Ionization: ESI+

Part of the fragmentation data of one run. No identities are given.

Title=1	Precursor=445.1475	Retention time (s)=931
mass/charge rel_int
149.024 100.0
443.066 69.2
443.310 54.6
175.107 45.4
203.100 41.5
138.953 30.0
133.085 28.5
294.076 26.9
131.081 26.1
361.045 26.1
168.045 25.4
285.143 25.4
363.323 25.4
427.095 24.6
333.105 23.8
311.136 23.1
326.840 23.1
107.048 22.3

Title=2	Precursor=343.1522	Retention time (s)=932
mass/charge rel_int
343.150 100.0
341.265 79.1
80.940 30.0
242.034 30.0
286.894 30.0
158.960 28.2
341.070 28.2
113.057 27.3
228.099 27.3
265.202 26.4
321.819 25.5
341.355 25.5
341.401 25.5
297.895 24.5
301.154 24.5
327.072 24.5
341.296 24.5
203.197 23.6

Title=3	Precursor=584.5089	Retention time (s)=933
mass/charge rel_int
371.231 100.0
89.060 20.3
372.235 20.1
343.135 12.2
193.010 9.3
567.435 8.1
371.259 6.9
149.143 6.6
427.329 6.4
80.053 6.3
554.288 5.8
199.126 5.6
313.254 5.6
130.170 5.4
223.146 5.4
266.285 5.1
384.150 5.1
400.805 5.1

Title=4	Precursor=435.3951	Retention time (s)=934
mass/charge rel_int
193.015 100.0
305.140 42.6
211.025 24.2
323.147 16.7
193.031 15.5
306.145 12.8
194.016 11.7
165.017 9.3
239.145 9.1
305.167 8.0
234.039 5.5
98.987 4.8
211.043 4.7
346.170 4.3
323.169 4.2
305.179 4.1
113.133 3.9
324.158 3.8

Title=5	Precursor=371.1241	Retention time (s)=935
mass/charge rel_int
368.424 100.0
355.071 82.7
285.012 76.6
369.302 76.2
369.423 74.6
227.125 43.8
356.072 43.5
286.013 37.3
299.065 22.7
304.019 20.8
283.029 20.4
324.243 19.2
267.001 18.8
303.047 18.8
303.008 17.7
303.022 16.9
357.069 16.9
167.063 16.5

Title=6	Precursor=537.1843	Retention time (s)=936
mass/charge rel_int
355.072 100.0
299.057 74.5
327.207 51.1
371.099 40.4
479.241 37.2
523.420 33.7
297.091 31.6
225.048 30.2
358.074 28.0
223.065 26.6
372.100 25.2
223.074 24.1
373.115 19.5
177.115 18.4
285.003 18.4
371.085 18.1
371.115 17.7
345.992 17.0

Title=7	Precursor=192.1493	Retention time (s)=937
mass/charge rel_int
105.070 100.0
135.045 98.8
133.066 71.4
107.054 41.8
107.051 40.2
79.055 13.2
89.040 10.6
106.090 8.3
165.019 8.0
109.037 7.8
134.067 7.8
122.040 7.6
121.965 7.1
133.087 7.1
162.105 7.1
106.067 6.9
162.997 6.4
92.023 6.1

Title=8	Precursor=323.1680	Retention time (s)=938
mass/charge rel_int
211.026 100.0
193.006 89.6
125.098 63.8
107.071 60.4
155.142 60.4
279.078 56.9
293.137 56.9
166.969 55.2
305.315 55.2
111.114 53.5
140.071 53.5
246.107 53.5
149.020 50.0
194.026 50.0
194.077 50.0
239.106 50.0
149.130 48.3
288.163 48.3

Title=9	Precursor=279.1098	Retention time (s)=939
mass/charge rel_int
149.024 100.0
219.057 30.3
201.047 20.4
121.030 17.1
183.035 16.3
173.051 15.5
171.037 12.2
128.067 8.2
182.058 4.8
219.080 4.6
157.053 4.4
145.024 4.2
220.062 4.2
170.059 4.0
173.065 4.0
245.226 4.0
126.060 3.8
150.027 3.6

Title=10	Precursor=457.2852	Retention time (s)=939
mass/charge rel_int
423.125 100.0
382.118 40.4
138.092 39.4
91.054 37.4
138.100 33.3
408.352 30.3
281.158 26.8
387.280 23.2
438.360 22.7
439.392 22.7
181.093 19.2
424.129 18.7
235.205 17.7
317.004 17.7
133.083 17.2
373.247 16.7
455.279 16.2
99.100 15.7

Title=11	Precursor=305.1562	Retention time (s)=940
mass/charge rel_int
113.060 100.0
193.016 31.6
106.064 20.7
212.240 20.4
211.023 17.8
193.040 12.0
211.010 11.3
263.162 11.3
82.075 10.5
115.073 10.5
260.924 10.5
262.083 10.5
177.006 10.2
127.157 9.8
212.260 9.8
245.144 9.8
149.024 9.5
270.139 9.5

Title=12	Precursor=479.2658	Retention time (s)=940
mass/charge rel_int
306.283 100.0
367.101 75.0
477.315 75.0
411.142 66.2
283.180 50.0
421.075 48.7
87.043 47.5
174.021 45.0
363.822 45.0
225.045 43.7
313.284 43.7
149.007 40.0
190.089 40.0
219.008 40.0
281.169 40.0
149.097 38.8
307.045 38.8
410.979 38.8

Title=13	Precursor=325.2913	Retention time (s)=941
mass/charge rel_int
173.062 100.0
279.082 81.7
211.019 80.0
323.246 76.7
265.165 60.0
282.248 56.7
98.984 53.3
159.017 53.3
291.243 51.7
139.049 50.0
205.156 50.0
158.961 48.3
293.289 48.3
131.095 46.7
140.074 46.7
251.938 46.7
280.881 46.7
281.883 46.7

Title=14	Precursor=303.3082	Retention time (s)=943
mass/charge rel_int
113.060 100.0
301.146 31.6
183.090 15.2
113.078 12.9
183.036 12.5
91.053 12.1
103.015 12.1
149.020 12.1
213.238 12.1
112.122 11.7
237.145 11.7
180.091 11.3
113.132 10.9
193.019 10.9
205.075 10.9
301.215 10.9
240.227 10.5
218.870 10.2

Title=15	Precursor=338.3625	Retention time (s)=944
mass/charge rel_int
170.153 100.0
321.318 76.3
338.357 71.0
109.100 55.9
149.131 54.8
268.270 45.2
303.318 40.8
135.115 39.8
101.037 37.6
181.154 36.5
97.064 35.5
203.882 35.5
171.107 34.4
205.124 33.3
205.194 33.3
246.227 33.3
281.246 33.3
94.076 32.3

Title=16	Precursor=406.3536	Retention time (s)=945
mass/charge rel_int
360.323 100.0
361.324 30.9
195.123 23.8
361.337 21.5
241.246 6.9
360.379 5.9
404.092 5.6
360.393 4.9
361.380 4.6
135.090 4.2
391.342 4.0
223.024 3.7
245.097 3.6
404.368 3.5
306.890 3.4
361.074 3.4
127.142 3.3
133.092 3.3

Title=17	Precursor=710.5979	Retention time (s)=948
mass/charge rel_int
276.274 100.0
283.265 21.7
277.278 18.8
436.300 16.9
707.636 16.5
272.273 16.2
530.494 15.8
284.274 15.4
710.602 15.4
693.449 13.6
308.738 13.2
533.496 13.2
293.179 12.9
201.913 12.5
602.980 12.1
161.146 11.8
692.650 11.8
673.558 11.4

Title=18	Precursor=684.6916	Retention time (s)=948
mass/charge rel_int
282.278 100.0
359.025 99.4
359.036 88.0
666.645 61.0
429.086 58.7
430.089 52.8
337.273 49.3
285.011 48.4
355.062 48.4
300.289 47.5
310.314 46.3
167.057 45.7
239.097 44.6
225.040 40.5
229.148 37.5
299.061 37.5
299.073 30.5
264.275 27.0

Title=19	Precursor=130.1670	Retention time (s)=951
mass/charge rel_int
121.964 100.0
90.008 22.7
84.944 22.0
102.947 14.9
109.026 9.2

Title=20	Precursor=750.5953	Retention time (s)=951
mass/charge rel_int
343.131 100.0
175.133 92.6
750.596 72.8
233.182 60.5
747.554 59.2
677.919 46.9
270.708 42.0
136.938 40.7
351.197 40.7
505.454 40.7
581.415 40.7
671.664 40.7
708.493 40.7
87.048 39.5
248.847 39.5
271.809 39.5
343.415 39.5
199.175 37.0

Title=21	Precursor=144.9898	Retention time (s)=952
mass/charge rel_int
121.967 100.0
123.965 27.6
121.989 5.2
123.983 4.8
122.969 3.8

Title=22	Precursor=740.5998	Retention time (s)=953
mass/charge rel_int
309.278 100.0
310.281 26.1
723.531 11.8
309.305 10.2
89.061 5.8
724.549 4.0
724.517 3.2
133.081 3.1
177.112 3.0
221.144 2.9
311.294 2.9
87.044 2.7
309.700 2.5
311.281 2.5
273.265 2.4
321.237 2.4
265.167 2.1

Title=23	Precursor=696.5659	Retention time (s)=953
mass/charge rel_int
309.280 100.0
310.282 17.5
679.509 5.7
679.516 4.8
310.304 3.6
680.505 3.2
177.111 3.1
133.086 2.8
311.289 2.2
309.332 2.1
121.098 2.0

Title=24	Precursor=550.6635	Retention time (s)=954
mass/charge rel_int
298.346 100.0
193.015 74.5
550.670 53.1
323.155 41.3
343.130 38.5
305.142 35.6
299.352 30.8
324.180 23.5
371.160 23.1
548.641 21.9
382.059 21.1
548.629 20.2
306.151 19.8
548.476 19.8
194.015 17.4
324.149 15.0
116.054 14.6
278.217 14.6

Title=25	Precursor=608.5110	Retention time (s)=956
mass/charge rel_int
309.279 100.0
310.283 24.7
591.451 14.5
355.069 8.8
309.304 6.4
299.065 5.6
356.071 4.3
310.307 4.2
592.450 4.2
239.094 4.0
285.009 3.9
167.053 3.2
309.327 2.9
133.087 2.8
608.518 2.7
309.343 2.6
310.311 2.5
418.991 2.2

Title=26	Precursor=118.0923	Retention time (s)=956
mass/charge rel_int
87.098 100.0
102.063 100.0
85.075 88.9
80.873 44.4

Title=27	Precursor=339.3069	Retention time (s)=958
mass/charge rel_int
337.236 100.0
323.161 89.3
244.158 76.8
321.284 64.3
99.007 58.9
141.095 58.9
157.106 58.9
208.901 55.4
281.120 55.4
107.083 53.5
337.182 53.5
321.320 50.0
110.105 48.2
182.068 48.2
188.146 48.2
263.110 48.2
240.161 46.4
301.082 46.4

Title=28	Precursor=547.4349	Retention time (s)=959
mass/charge rel_int
305.138 100.0
193.014 69.3
323.148 31.9
306.141 21.9
211.028 17.6
194.017 12.5
193.028 12.3
113.130 7.6
324.158 6.2
298.349 6.0
323.183 4.9
193.047 3.7
381.059 3.5
253.076 3.3
165.024 3.2
346.169 3.2
298.363 3.0
193.069 2.8

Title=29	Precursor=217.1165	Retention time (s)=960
mass/charge rel_int
107.064 100.0
92.901 95.1
157.060 55.7
188.139 52.5
178.985 50.8
166.985 49.2
84.042 45.9
201.889 45.9
215.075 45.9
154.112 44.3
86.024 41.0
157.030 41.0
160.112 39.3
158.031 37.7
158.098 34.4
169.059 19.7
74.064 16.4
96.089 16.4

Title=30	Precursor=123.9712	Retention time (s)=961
mass/charge rel_int
122.097 100.0
122.099 76.7
121.964 65.0
95.064 55.8
94.070 25.8
106.069 23.3
97.052 20.8
82.939 20.0
96.034 10.0
121.866 10.0
74.010 7.5
74.029 7.5
121.918 6.7
122.072 5.0

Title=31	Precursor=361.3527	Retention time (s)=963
mass/charge rel_int
328.055 100.0
144.974 29.3
301.141 29.3
187.041 28.4
332.144 28.4
198.004 27.6
252.033 27.6
301.069 27.6
359.238 27.6
194.118 25.0
285.268 25.0
95.085 24.1
167.102 24.1
105.032 23.3
88.075 22.4
207.031 22.4
281.053 22.4
109.101 21.6

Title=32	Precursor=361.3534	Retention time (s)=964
mass/charge rel_int
327.049 100.0
359.238 72.9
319.842 70.0
113.134 55.7
178.897 51.4
225.163 51.4
195.047 50.0
151.100 48.6
229.191 47.2
159.025 45.7
127.038 44.3
169.194 44.3
253.135 44.3
300.099 44.3
97.067 42.9
123.124 42.9
139.053 42.9
240.037 42.9

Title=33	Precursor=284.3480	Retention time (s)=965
mass/charge rel_int
193.004 100.0
247.111 100.0
270.126 100.0
136.074 93.8
180.074 93.8
155.066 90.7
238.886 90.7
236.882 87.5
101.088 84.4
115.093 84.4
180.990 84.4
265.063 84.4
229.091 81.3
104.012 75.0
114.056 75.0
140.069 75.0
211.905 75.0
247.126 75.0

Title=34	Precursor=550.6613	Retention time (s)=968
mass/charge rel_int
298.348 100.0
193.014 65.5
306.145 47.0
279.180 33.6
297.272 31.5
261.167 28.9
297.281 28.4
305.131 27.6
305.148 27.1
204.134 23.3
113.127 21.6
296.330 21.6
194.016 20.7
324.159 19.8
203.129 19.4
276.273 19.4
471.336 18.5
284.704 17.7

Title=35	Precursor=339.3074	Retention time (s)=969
mass/charge rel_int
337.272 100.0
337.168 48.8
116.968 42.7
215.099 42.7
99.012 40.3
165.023 39.0
296.283 39.0
263.050 37.8
115.055 36.6
320.037 36.6
337.354 36.6
182.058 35.4
203.063 34.2
320.182 34.2
177.114 32.9
192.040 32.9
303.323 32.9
139.114 31.7

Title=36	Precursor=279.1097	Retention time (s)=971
mass/charge rel_int
219.054 100.0
149.025 95.8
173.051 91.2
201.046 71.6
201.057 59.8
154.075 41.0
183.036 31.4
167.037 23.0
149.049 20.9
220.064 20.1
133.022 19.7
121.040 18.0
123.017 17.2
170.021 15.1
121.029 13.0
171.143 13.0
171.035 12.6
208.039 12.6

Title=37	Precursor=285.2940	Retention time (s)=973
mass/charge rel_int
150.018 100.0
168.075 100.0
251.139 86.1
89.057 80.5
163.148 77.7
225.101 77.7
152.051 75.0
209.909 75.0
207.176 72.2
173.083 69.4
174.017 69.4
218.082 69.4
228.895 66.6
239.258 66.6
91.053 63.9
112.054 63.9
149.020 63.9
226.151 61.1

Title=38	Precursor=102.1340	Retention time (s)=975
mass/charge rel_int
102.130 100.0
102.135 65.1
100.078 30.2

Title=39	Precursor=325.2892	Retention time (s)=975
mass/charge rel_int
115.073 100.0
213.902 100.0
220.115 100.0
224.112 100.0
137.033 93.8
165.011 90.6
323.241 90.6
152.066 87.5
169.005 87.5
90.975 81.2
228.892 81.2
109.023 78.1
136.053 78.1
225.163 78.1
291.162 78.1
121.044 75.0
133.101 75.0
194.039 75.0

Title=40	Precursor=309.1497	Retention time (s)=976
mass/charge rel_int
171.019 100.0
236.884 94.1
274.002 94.1
235.167 91.2
247.174 85.3
175.036 79.4
238.089 79.4
149.965 76.4
121.041 70.6
150.040 70.6
252.230 70.6
265.192 67.6
236.846 64.7
187.064 58.8
224.128 58.8
277.214 58.8
279.093 55.9
163.130 50.0

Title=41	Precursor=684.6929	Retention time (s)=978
mass/charge rel_int
282.278 100.0
429.085 68.6
430.087 63.5
359.028 48.0
299.060 45.4
429.081 43.8
225.042 41.5
239.091 39.7
300.290 37.7
167.054 35.7
355.074 33.5
310.315 33.1
666.629 29.4
360.022 28.4
666.618 28.2
223.061 27.2
285.007 26.4
328.314 24.4

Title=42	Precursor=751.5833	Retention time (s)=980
mass/charge rel_int
87.045 100.0
157.121 59.2
751.573 28.0
117.090 26.3
284.703 23.9
261.166 22.6
115.077 22.2
140.068 19.7
184.073 19.7
577.531 18.9
380.779 17.3
653.401 16.9
747.024 16.9
340.900 16.0
108.084 14.8
215.169 14.8
729.472 14.4
629.431 14.0

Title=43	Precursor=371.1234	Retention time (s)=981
mass/charge rel_int
368.430 100.0
369.429 92.5
227.129 34.9
283.035 31.5
355.052 30.8
266.999 28.1
369.447 25.3
123.055 24.7
135.101 24.7
329.172 24.0
281.079 23.3
285.004 23.3
158.046 22.6
228.133 22.6
205.067 21.9
90.980 21.2
202.033 21.2
268.978 21.2

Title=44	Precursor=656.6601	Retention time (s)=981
mass/charge rel_int
282.279 100.0
638.610 65.3
264.269 52.4
639.614 33.6
300.288 30.5
265.271 27.4
620.602 20.3
282.301 18.8
252.268 16.5
283.282 16.0
270.283 15.5
639.590 10.8
301.294 10.5
620.578 9.8
621.615 7.8
95.086 7.4
602.587 6.1
86.064 5.8

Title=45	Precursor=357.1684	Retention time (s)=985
mass/charge rel_int
355.281 100.0
103.074 55.8
327.052 54.6
355.159 54.6
123.082 46.5
133.082 43.0
190.917 41.9
169.077 40.7
195.046 40.7
341.073 38.4
119.075 36.0
87.059 33.7
105.082 33.7
214.958 33.7
258.106 33.7
114.142 32.6
273.098 32.6
301.074 32.6

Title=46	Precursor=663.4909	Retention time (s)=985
mass/charge rel_int
439.199 100.0
495.265 78.9
175.131 63.4
233.178 57.7
396.276 48.8
229.141 46.3
99.079 39.0
495.289 32.5
608.413 30.9
129.084 30.1
401.826 30.1
491.387 29.3
187.147 28.5
259.177 28.5
291.206 28.5
408.321 28.5
440.283 27.6
531.377 27.6

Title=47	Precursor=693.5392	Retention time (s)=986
mass/charge rel_int
87.044 100.0
175.134 63.4
284.708 57.9
233.180 49.7
395.270 47.5
413.278 43.7
108.086 39.4
342.750 38.8
117.090 36.6
343.256 31.2
493.342 29.0
203.127 27.9
504.872 25.7
101.094 24.0
294.210 23.5
204.133 21.3
551.357 21.3
586.435 20.8

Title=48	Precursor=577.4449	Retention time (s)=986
mass/charge rel_int
87.043 100.0
284.704 60.0
395.267 43.9
175.134 41.3
435.296 35.2
117.091 32.6
157.124 32.2
203.129 31.7
135.001 31.3
233.170 31.3
163.097 29.6
215.164 27.8
313.729 27.4
319.211 24.4
354.245 23.5
377.247 22.2
363.268 20.0
279.180 19.6

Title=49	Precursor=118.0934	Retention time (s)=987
mass/charge rel_int
86.098 100.0
86.038 67.7
78.051 41.9
85.976 35.5
74.967 19.4

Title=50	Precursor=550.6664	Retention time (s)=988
mass/charge rel_int
298.348 100.0
550.671 60.3
193.015 26.7
381.060 24.1
443.530 16.4
345.088 16.0
117.122 14.7
195.119 14.7
256.122 14.2
296.332 14.2
240.023 13.8
297.103 13.8
392.230 13.8
495.843 13.8
496.835 13.8
535.457 13.8
297.208 13.4
457.472 13.4

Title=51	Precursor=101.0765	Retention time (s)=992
mass/charge rel_int
98.983 100.0

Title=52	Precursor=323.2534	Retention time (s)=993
mass/charge rel_int
323.249 100.0
176.105 57.1
184.048 57.1
321.218 57.1
121.969 55.4
123.092 53.6
150.029 53.6
143.089 51.8
211.019 51.8
247.253 51.8
97.066 50.0
120.079 50.0
172.104 48.2
162.098 46.4
307.120 46.4
318.699 46.4
193.010 44.7
207.027 42.8

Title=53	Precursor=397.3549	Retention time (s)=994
mass/charge rel_int
357.151 100.0
395.249 40.8
395.319 37.8
358.151 27.4
339.285 26.8
225.172 21.9
362.224 20.1
355.202 19.5
239.144 18.9
377.360 18.9
98.990 18.3
191.995 17.7
203.133 17.7
259.081 17.1
358.168 17.1
395.280 17.1
215.149 16.5
93.070 15.9

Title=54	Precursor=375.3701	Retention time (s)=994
mass/charge rel_int
327.050 100.0
85.104 93.7
93.060 70.9
253.209 67.1
297.239 67.1
101.071 59.5
341.068 55.7
183.208 53.2
142.078 41.8
261.194 41.8
149.048 40.5
359.071 40.5
221.860 39.2
87.054 38.0
162.090 38.0
185.078 38.0
294.110 38.0
113.144 36.7

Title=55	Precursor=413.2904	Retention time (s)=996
mass/charge rel_int
301.143 100.0
302.147 15.2
357.153 14.2
411.344 12.2
271.154 10.4
342.169 8.9
411.330 8.8
411.400 7.4
301.166 7.2
375.147 6.7
411.365 6.3
358.154 6.0
185.097 4.9
159.122 4.4
368.104 4.4
171.021 4.2
81.067 4.1
269.191 4.1

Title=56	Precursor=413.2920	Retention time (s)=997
mass/charge rel_int
301.143 100.0
302.145 12.8
189.013 11.7
411.332 10.3
171.003 9.0
301.168 7.4
302.173 5.2
357.153 4.9
109.105 4.6
357.139 4.5
271.150 3.5
364.094 3.4
165.091 3.3
330.205 3.3
357.169 3.2
191.112 3.2
144.956 3.1
303.147 3.1

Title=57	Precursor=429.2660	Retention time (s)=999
mass/charge rel_int
227.201 100.0
427.263 100.0
413.226 80.0
199.933 70.9
395.122 65.5
301.138 63.6
312.301 63.6
333.258 63.6
187.108 61.8
228.205 61.8
184.982 60.0
389.023 56.4
427.215 56.4
175.010 52.7
389.210 52.7
145.105 50.9
161.934 50.9
203.035 50.9

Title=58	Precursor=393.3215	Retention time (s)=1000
mass/charge rel_int
149.024 100.0
167.034 17.3
150.027 13.0
183.213 5.5
195.124 4.6
117.092 4.2
121.029 3.5
241.256 2.7
85.101 2.4
168.038 2.1

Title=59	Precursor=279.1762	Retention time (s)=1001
mass/charge rel_int
219.058 100.0
149.024 99.7
149.036 31.5
201.046 30.8
173.052 26.5
171.037 25.5
95.010 22.5
202.044 20.9
121.028 19.5
183.030 18.2
173.069 17.5
277.174 16.5
220.059 12.2
133.022 11.9
149.050 11.9
112.005 10.3
153.067 10.3
152.034 9.6

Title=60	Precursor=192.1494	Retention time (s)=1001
mass/charge rel_int
133.064 100.0
105.071 84.7
135.044 47.9
107.052 37.4
117.065 20.4
108.904 18.8
103.053 15.6
77.041 15.3
108.050 12.5
106.072 11.5
160.052 10.9
93.070 10.2
190.169 9.9
105.043 9.6
134.998 8.9
89.046 8.6
105.027 8.6
89.039 8.0

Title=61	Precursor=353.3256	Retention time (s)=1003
mass/charge rel_int
103.075 100.0
330.922 28.3
163.136 22.8
254.156 22.8
317.211 21.4
103.093 20.7
87.041 20.0
133.092 20.0
319.265 20.0
78.956 19.3
141.056 18.6
200.131 18.6
241.137 18.6
180.078 17.9
341.143 17.9
101.097 17.2
293.142 17.2
311.233 17.2

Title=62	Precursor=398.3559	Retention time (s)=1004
mass/charge rel_int
357.147 100.0
343.154 13.0
101.062 12.3
254.110 12.3
227.142 12.0
395.660 11.6
130.841 11.2
303.192 10.9
258.106 10.5
375.160 10.5
93.095 10.1
105.032 10.1
120.091 10.1
339.133 10.1
344.136 10.1
353.272 10.1
396.367 10.1
191.145 9.8

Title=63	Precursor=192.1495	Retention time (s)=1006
mass/charge rel_int
133.065 100.0
135.044 89.1
105.071 77.6
107.049 38.7
133.077 15.6
134.068 10.7
103.054 9.7
89.040 9.2
133.091 7.9
108.904 7.1
136.047 6.2
77.038 5.2
122.034 4.7
79.052 3.8
176.058 3.6
118.041 3.5
123.972 3.4
161.062 3.4

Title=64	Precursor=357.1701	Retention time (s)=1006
mass/charge rel_int
355.157 100.0
355.305 12.3
355.187 9.4
355.288 8.3
276.231 6.3
117.057 6.0
340.160 6.0
259.899 5.8
309.112 5.8
339.342 5.6
144.937 5.4
147.077 5.4
103.072 5.2
106.075 5.2
214.070 5.2
284.041 5.2
277.814 5.0
142.941 4.8

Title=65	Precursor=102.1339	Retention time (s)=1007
mass/charge rel_int
100.075 100.0
84.080 65.2
88.936 47.8

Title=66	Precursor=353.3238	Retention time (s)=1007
mass/charge rel_int
103.076 100.0
89.057 50.0
175.128 49.1
142.940 47.3
141.091 30.4
150.996 29.5
351.300 28.6
104.079 27.7
133.105 26.8
195.126 25.0
283.231 25.0
136.035 24.1
147.962 24.1
237.115 24.1
276.219 24.1
259.024 23.2
351.349 23.2
148.962 22.3

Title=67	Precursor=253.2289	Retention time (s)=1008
mass/charge rel_int
196.968 100.0
133.968 90.4
241.981 69.2
150.132 65.4
101.060 61.5
201.059 57.7
76.933 53.9
133.089 53.9
148.940 50.0
149.018 48.1
155.110 44.2
96.918 40.4
90.977 36.5
197.006 34.6
170.813 15.4
136.044 11.5
138.820 11.5

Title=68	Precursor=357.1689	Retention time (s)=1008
mass/charge rel_int
355.152 100.0
355.290 7.7
355.189 7.5
142.939 5.5
284.237 4.0
205.108 3.7
355.260 3.7
163.044 3.4
163.097 3.3
207.086 3.1
252.977 3.1
137.071 2.9
355.312 2.9
91.059 2.8
144.943 2.8
164.135 2.8
341.073 2.8
107.967 2.7

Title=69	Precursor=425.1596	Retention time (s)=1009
mass/charge rel_int
357.147 100.0
358.150 25.3
355.155 22.3
375.157 9.0
385.175 6.6
359.149 4.4
376.160 4.0
423.319 2.9
355.197 2.8
363.111 2.6
111.079 2.5
358.172 2.3
134.096 2.0

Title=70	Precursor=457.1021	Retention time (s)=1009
mass/charge rel_int
357.140 100.0
373.123 65.5
374.134 29.4
389.103 29.4
417.093 27.7
375.160 24.3
371.128 22.6
359.172 20.0
374.128 20.0
375.129 18.7
387.138 18.3
372.167 15.7
416.081 15.3
375.213 13.6
271.171 13.2
315.178 13.2
359.150 13.2
376.080 13.2

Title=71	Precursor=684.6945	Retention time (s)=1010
mass/charge rel_int
429.090 100.0
357.150 90.1
359.023 82.2
359.034 78.4
355.155 69.0
239.099 66.3
282.285 54.2
310.312 52.9
299.065 43.8
360.029 40.5
264.271 39.9
225.043 35.7
355.064 33.0
355.079 32.6
300.288 28.6
666.630 27.5
665.461 21.4
373.084 21.2

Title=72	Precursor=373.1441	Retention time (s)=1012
mass/charge rel_int
371.167 100.0
371.123 57.2
371.182 50.0
357.140 40.8
307.150 39.8
204.138 34.7
169.033 33.7
190.135 33.7
120.086 32.6
353.297 32.6
209.178 31.6
270.255 30.6
312.155 30.6
358.084 30.6
161.991 29.6
158.961 28.6
356.149 28.6
240.023 27.6

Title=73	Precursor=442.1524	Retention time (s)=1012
mass/charge rel_int
357.147 100.0
373.120 48.0
358.154 30.2
357.176 17.4
359.145 15.1
374.125 9.0
347.324 8.0
375.151 5.9
385.178 5.6
375.165 4.7
151.097 4.6
373.151 4.3
375.121 4.2
375.188 4.2
398.176 4.2
399.086 4.0
358.133 3.9
427.136 3.5

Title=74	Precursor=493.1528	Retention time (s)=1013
mass/charge rel_int
357.149 100.0
358.153 36.5
425.136 19.5
375.159 16.6
435.089 15.7
358.172 15.0
357.183 14.3
357.172 12.9
270.315 8.4
475.307 6.0
242.181 5.5
320.873 5.2
93.067 4.8
398.164 4.7
417.206 4.5
164.940 4.4
327.158 4.4
375.370 4.4
